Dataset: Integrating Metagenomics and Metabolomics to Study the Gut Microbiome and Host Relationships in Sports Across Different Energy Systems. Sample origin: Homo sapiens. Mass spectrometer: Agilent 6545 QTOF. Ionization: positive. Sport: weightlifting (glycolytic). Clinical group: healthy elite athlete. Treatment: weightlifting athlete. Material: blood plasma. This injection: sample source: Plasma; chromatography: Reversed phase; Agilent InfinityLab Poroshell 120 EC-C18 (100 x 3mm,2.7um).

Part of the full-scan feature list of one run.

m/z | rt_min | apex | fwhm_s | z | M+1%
510.357 | 12.26 | 1.1e5 | 4 | 1 | 27
326.379 | 12.38 | 1.2e5 | 6 | 1 | 21
508.377 | 12.41 | 1.4e5 | 5 | 1 | 30
510.357 | 12.42 | 2.1e5 | 5 | 1 | 28
532.339 | 12.42 | 1.8e4 | 5 | 1 | 28
104.107 | 12.44 | 9.6e3 | 5 | - | -
548.372 | 12.46 | 6.5e4 | 5 | 1 | 32
506.361 | 12.47 | 1.4e4 | 5 | 1 | 28
223.064 | 12.56 | 2.2e4 | 5 | 1 | 23
281.051 | 12.56 | 1.2e4 | 5 | 1 | 21
225.043 | 12.56 | 1.1e4 | 4 | - | -
243.175 | 12.57 | 1.5e4 | 5 | 1 | 13
762.559 | 12.59 | 1.5e4 | 5 | 1 | 44
149.024 | 12.62 | 2.3e5 | 5 | 1 | 9
121.029 | 12.62 | 2.9e4 | 5 | - | -
129.018 | 12.62 | 2.8e4 | 4 | 1 | 6
494.362 | 12.62 | 2.0e4 | 5 | 1 | 28
718.532 | 12.62 | 1.9e4 | 5 | 1 | 45
185.081 | 12.62 | 1.8e4 | 5 | - | -
508.377 | 12.62 | 1.5e4 | 5 | 1 | 27
383.205 | 12.62 | 1.2e4 | 6 | 1 | 20
590.382 | 12.62 | 1.1e4 | 4 | 1 | 42
301.141 | 12.62 | 9.2e3 | 4 | - | -
782.572 | 12.64 | 5.6e5 | 5 | 1 | 46
758.571 | 12.64 | 3.1e5 | 5 | 1 | 44
760.585 | 12.64 | 1.3e5 | 5 | 1 | 39
786.601 | 12.64 | 9.5e4 | 5 | 1 | 43
808.586 | 12.64 | 5.6e4 | 5 | 1 | 51
810.600 | 12.64 | 3.1e4 | 5 | 1 | 44
756.555 | 12.64 | 2.6e4 | 5 | 1 | 49
794.607 | 12.64 | 1.9e4 | 6 | 1 | 56
768.590 | 12.64 | 1.8e4 | 5 | 1 | 44
732.555 | 12.64 | 1.8e4 | 5 | 1 | 41
703.576 | 12.64 | 1.6e4 | 5 | 1 | 42
766.575 | 12.64 | 1.3e4 | 6 | 1 | 52
744.591 | 12.64 | 1.3e4 | 6 | 1 | 49
812.616 | 12.64 | 1.3e4 | 6 | 1 | 48
785.648 | 12.64 | 1.1e4 | 4 | - | -
184.074 | 12.64 | 9.7e3 | 6 | - | -
705.591 | 12.64 | 9.3e3 | 4 | 1 | 41
772.586 | 12.64 | 9.2e3 | 6 | 1 | 58
674.506 | 12.66 | 2.5e4 | 5 | 1 | 33
630.479 | 12.71 | 2.3e4 | 6 | 1 | 44
586.453 | 12.72 | 2.8e4 | 5 | 1 | 32
542.427 | 12.75 | 2.5e4 | 6 | 1 | 35
498.401 | 12.79 | 2.2e4 | 6 | 1 | 29
339.196 | 12.80 | 1.0e4 | 5 | 1 | 35
454.375 | 12.82 | 1.8e4 | 6 | 1 | 25
430.390 | 12.84 | 5.6e4 | 5 | 1 | 28
349.296 | 12.84 | 1.1e4 | 5 | 1 | 22
393.322 | 12.84 | 1.0e4 | 6 | 1 | 27
410.348 | 12.84 | 9.7e3 | 6 | 1 | 31
854.584 | 12.87 | 1.1e4 | 7 | 1 | 44
428.374 | 12.89 | 7.5e4 | 4 | 1 | 28
810.559 | 12.90 | 2.1e4 | 7 | 1 | 44
524.373 | 12.92 | 9.8e5 | 5 | 1 | 32
184.073 | 12.92 | 1.1e5 | 5 | 1 | 7
546.354 | 12.92 | 8.9e4 | 5 | 1 | 28
562.328 | 12.92 | 1.7e4 | 5 | 1 | 38
1047.737 | 12.92 | 1.6e4 | 3 | 1 | 58
125.000 | 12.92 | 9.9e3 | 5 | - | -
360.363 | 12.94 | 2.8e4 | 6 | 1 | 29
766.532 | 12.95 | 3.1e4 | 7 | 1 | 34
722.506 | 12.99 | 3.9e4 | 6 | 1 | 40
678.479 | 13.02 | 4.3e4 | 7 | 1 | 39
118.086 | 13.02 | 1.1e4 | 68 | - | -
634.453 | 13.07 | 4.3e4 | 8 | 1 | 38
400.380 | 13.08 | 6.0e4 | 5 | 1 | 27
590.427 | 13.10 | 3.9e4 | 8 | 1 | 32
338.342 | 13.12 | 1.2e4 | 48 | - | -
482.325 | 13.13 | 8.3e4 | 5 | 1 | 24
547.403 | 13.13 | 1.1e4 | 13 | 1 | 24
341.306 | 13.13 | 9.8e3 | 6 | 1 | 27
619.492 | 13.15 | 1.2e4 | 14 | 1 | 40
804.553 | 13.17 | 2.2e4 | 22 | - | -
502.375 | 13.17 | 1.9e4 | 7 | 1 | 32
458.348 | 13.18 | 1.0e4 | 7 | 1 | 32
546.400 | 13.20 | 3.4e4 | 13 | - | -
524.382 | 13.22 | 1.5e6 | 4 | - | -
525.377 | 13.22 | 1.3e6 | 6 | 1 | 23
1047.739 | 13.22 | 9.1e5 | 5 | 1 | 59
524.492 | 13.22 | 2.5e5 | 3 | - | -
546.354 | 13.22 | 2.1e5 | 8 | 1 | 30
1069.719 | 13.22 | 8.1e4 | 5 | 1 | 62
184.073 | 13.22 | 6.3e4 | 6 | 1 | 5
104.107 | 13.22 | 5.6e4 | 6 | 1 | 6
562.328 | 13.22 | 4.7e4 | 8 | 1 | 33
526.422 | 13.22 | 3.1e4 | 9 | - | -
506.361 | 13.22 | 2.1e4 | 6 | 1 | 31
1058.720 | 13.22 | 1.9e4 | 5 | 2 | 117
552.331 | 13.22 | 1.6e4 | 5 | 2 | 56
814.013 | 13.22 | 1.3e4 | 5 | 2 | 88
1076.197 | 13.22 | 1.1e4 | 4 | - | -
1074.196 | 13.22 | 9.8e3 | 4 | 2 | 137
257.190 | 13.30 | 2.0e4 | 5 | 1 | 17
185.117 | 13.51 | 4.3e4 | 5 | 1 | 12
550.388 | 13.51 | 4.3e4 | 6 | 1 | 32
139.112 | 13.51 | 3.0e4 | 5 | 1 | 9
309.204 | 13.51 | 1.4e4 | 9 | - | -
121.101 | 13.51 | 1.3e4 | 5 | - | -
505.351 | 13.56 | 1.7e4 | 4 | 1 | 29
466.330 | 13.60 | 2.1e4 | 5 | 1 | 30
69.070 | 13.60 | 1.1e4 | 6 | - | -
111.117 | 13.61 | 2.6e4 | 6 | 1 | 9
510.393 | 13.68 | 6.7e4 | 5 | 1 | 30
508.377 | 13.70 | 3.9e4 | 5 | 1 | 29
521.421 | 13.71 | 2.3e4 | 4 | 1 | 31
481.351 | 13.73 | 1.2e4 | 5 | 1 | 30
336.327 | 13.76 | 1.5e4 | 6 | 1 | 25
281.248 | 13.86 | 9.5e3 | 13 | - | -
485.291 | 13.89 | 1.1e4 | 6 | 1 | 35
507.366 | 13.89 | 9.6e3 | 10 | - | -
758.626 | 13.96 | 2.1e4 | 10 | - | -
805.556 | 13.98 | 1.4e4 | 48 | - | -
619.492 | 13.99 | 1.7e4 | 21 | - | -
538.388 | 14.04 | 1.6e4 | 5 | 1 | 33
485.292 | 14.06 | 1.2e6 | 5 | 1 | 39
507.273 | 14.06 | 3.2e5 | 5 | 1 | 29
133.102 | 14.06 | 3.1e5 | 4 | 1 | 11
502.318 | 14.06 | 2.5e5 | 4 | 1 | 29
523.247 | 14.06 | 2.1e5 | 5 | 1 | 31
189.113 | 14.06 | 1.9e5 | 4 | 1 | 9
337.202 | 14.06 | 1.4e5 | 4 | 1 | 22
149.096 | 14.06 | 1.4e5 | 4 | 1 | 13
986.600 | 14.06 | 1.3e5 | 4 | 1 | 63
171.102 | 14.06 | 1.2e5 | 4 | 1 | 10
991.555 | 14.06 | 9.4e4 | 4 | 1 | 67
127.076 | 14.06 | 4.3e4 | 4 | 1 | 11
530.348 | 14.06 | 3.7e4 | 5 | 1 | 31
153.091 | 14.06 | 3.5e4 | 4 | 1 | 9
104.062 | 14.06 | 3.2e4 | 4 | - | -
1007.529 | 14.06 | 3.1e4 | 4 | 1 | 60
351.181 | 14.06 | 2.7e4 | 4 | 1 | 20
111.081 | 14.06 | 2.7e4 | 4 | - | -
85.065 | 14.06 | 2.0e4 | 4 | - | -
319.191 | 14.06 | 1.8e4 | 4 | 1 | 23
516.332 | 14.06 | 1.8e4 | 5 | 1 | 39
105.070 | 14.06 | 1.5e4 | 5 | - | -
467.280 | 14.06 | 1.5e4 | 4 | - | -
147.081 | 14.06 | 1.5e4 | 4 | - | -
125.096 | 14.06 | 1.2e4 | 5 | - | -
586.374 | 14.06 | 1.1e4 | 4 | 1 | 31
103.054 | 14.06 | 1.1e4 | 4 | - | -
118.086 | 14.08 | 1.4e4 | 67 | - | -
340.394 | 14.08 | 1.2e4 | 7 | 1 | 26
487.338 | 14.08 | 9.7e3 | 9 | - | -
223.064 | 14.11 | 1.1e4 | 4 | - | -
507.367 | 14.12 | 2.1e4 | 4 | 1 | 34
481.351 | 14.14 | 3.5e4 | 5 | 1 | 27
281.248 | 14.14 | 1.8e4 | 6 | 1 | 25
75.945 | 14.17 | 1.0e4 | 119 | - | -
407.353 | 14.19 | 1.4e4 | 5 | 1 | 27
389.342 | 14.19 | 1.3e4 | 5 | - | -
465.357 | 14.19 | 1.3e4 | 5 | 1 | 32
352.322 | 14.21 | 1.5e4 | 6 | 1 | 26
223.064 | 14.21 | 1.3e4 | 5 | 1 | 25
501.395 | 14.22 | 1.2e4 | 4 | 1 | 41
98.961 | 14.24 | 1.4e4 | 147 | - | -
507.366 | 14.29 | 2.1e4 | 5 | 1 | 34
427.304 | 14.31 | 1.5e4 | 6 | 1 | 28
489.355 | 14.42 | 1.5e4 | 6 | 1 | 34
149.023 | 14.44 | 4.3e4 | 6 | 1 | 9
398.233 | 14.44 | 3.8e4 | 5 | 1 | 26
467.373 | 14.44 | 1.0e4 | 5 | 1 | 32
509.382 | 14.50 | 4.8e4 | 4 | 1 | 27
281.248 | 14.52 | 1.1e4 | 6 | 1 | 21
256.264 | 14.52 | 1.1e4 | 4 | - | -
533.383 | 14.54 | 1.2e4 | 5 | 1 | 29
572.453 | 14.65 | 9.4e3 | 4 | 1 | 47
311.165 | 14.67 | 2.3e4 | 4 | 1 | 16
584.437 | 14.70 | 1.1e4 | 5 | 1 | 31
675.545 | 14.72 | 8.0e4 | 35 | 1 | 42
697.527 | 14.74 | 1.1e4 | 29 | 1 | 47
310.311 | 14.80 | 9.5e3 | 5 | - | -
313.274 | 14.82 | 2.1e4 | 5 | 1 | 20
509.382 | 14.85 | 2.7e4 | 5 | 1 | 31
281.248 | 14.85 | 1.1e4 | 6 | 1 | 23
368.426 | 14.88 | 9.3e4 | 6 | 1 | 28
282.280 | 14.88 | 1.2e4 | 4 | - | -
552.404 | 14.90 | 2.8e4 | 6 | 1 | 26
269.227 | 14.90 | 9.4e3 | 4 | - | -
489.356 | 15.07 | 1.3e4 | 8 | 1 | 35
57.070 | 15.07 | 1.0e4 | 5 | - | -
331.285 | 15.07 | 9.1e3 | 5 | - | -
313.275 | 15.08 | 7.2e4 | 4 | 1 | 21
239.238 | 15.08 | 3.5e4 | 4 | 1 | 17
353.267 | 15.08 | 2.3e4 | 4 | - | -
691.532 | 15.08 | 1.8e4 | 4 | 1 | 37
257.248 | 15.08 | 1.6e4 | 5 | - | -
109.101 | 15.08 | 1.6e4 | 5 | - | -
507.367 | 15.08 | 1.1e4 | 5 | 1 | 36
95.086 | 15.08 | 1.1e4 | 6 | - | -
376.320 | 15.10 | 1.5e4 | 4 | 1 | 21
533.383 | 15.10 | 1.0e4 | 5 | 1 | 27
619.492 | 15.11 | 2.6e4 | 12 | 1 | 36
804.553 | 15.13 | 8.2e4 | 7 | 1 | 51
754.539 | 15.13 | 2.2e4 | 11 | 1 | 50
535.398 | 15.13 | 1.8e4 | 8 | 1 | 35
778.538 | 15.13 | 1.7e4 | 6 | 1 | 51
337.167 | 15.13 | 1.6e4 | 4 | - | -
